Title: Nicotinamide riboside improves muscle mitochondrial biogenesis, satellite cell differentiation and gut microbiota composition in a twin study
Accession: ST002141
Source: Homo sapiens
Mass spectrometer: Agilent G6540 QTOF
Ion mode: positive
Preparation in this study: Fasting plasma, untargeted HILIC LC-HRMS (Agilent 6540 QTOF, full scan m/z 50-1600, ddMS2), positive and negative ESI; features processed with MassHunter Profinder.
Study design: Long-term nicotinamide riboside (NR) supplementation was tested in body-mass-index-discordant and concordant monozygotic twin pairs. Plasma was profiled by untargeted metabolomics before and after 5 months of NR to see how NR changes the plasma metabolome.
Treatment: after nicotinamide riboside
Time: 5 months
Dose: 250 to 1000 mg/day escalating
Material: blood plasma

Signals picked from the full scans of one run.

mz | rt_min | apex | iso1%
860.618 | 0.66 | 2.5e4 | 49
848.652 | 0.66 | 2.5e4 | 51
846.637 | 0.66 | 2.2e4 | 52
852.556 | 0.66 | 1.9e4 | -
858.600 | 0.66 | 1.8e4 | 49
862.633 | 0.66 | 1.7e4 | 57
880.582 | 0.66 | 6.9e3 | 49
825.649 | 0.66 | 6.8e3 | -
842.606 | 0.66 | 5.7e3 | 61
1585.180 | 0.66 | 4.8e3 | -
810.602 | 0.67 | 1.3e6 | 46
834.604 | 0.67 | 8.9e5 | 50
766.578 | 0.67 | 4.0e5 | 47
832.589 | 0.67 | 3.9e5 | 50
768.591 | 0.67 | 3.1e5 | 41
830.572 | 0.67 | 9.3e4 | 50
764.561 | 0.67 | 7.8e4 | 47
130.160 | 0.67 | 3.1e4 | 9
181.072 | 0.67 | 3.0e4 | 9
828.555 | 0.67 | 1.5e4 | 48
806.570 | 0.68 | 3.1e6 | 50
808.585 | 0.68 | 1.8e6 | 42
780.556 | 0.68 | 1.2e6 | -
1590.144 | 0.68 | 1.7e5 | 70
804.554 | 0.68 | 1.2e5 | 46
742.573 | 0.68 | 5.6e4 | 46
1574.159 | 0.68 | 2.6e4 | 77
1580.168 | 0.68 | 7.5e3 | 55
428.372 | 0.68 | 2.9e3 | -
782.568 | 0.69 | 2.6e6 | 45
784.583 | 0.69 | 1.8e6 | 43
786.599 | 0.69 | 1.3e6 | 42
1564.126 | 0.69 | 1.4e5 | 89
184.074 | 0.69 | 2.9e4 | 6
779.540 | 0.69 | 2.0e4 | -
426.356 | 0.69 | 1.9e4 | 24
1548.156 | 0.69 | 1.4e4 | 67
1526.135 | 0.69 | 8.7e3 | 75
1556.151 | 0.69 | 6.4e3 | 66
1525.127 | 0.69 | 5.0e3 | -
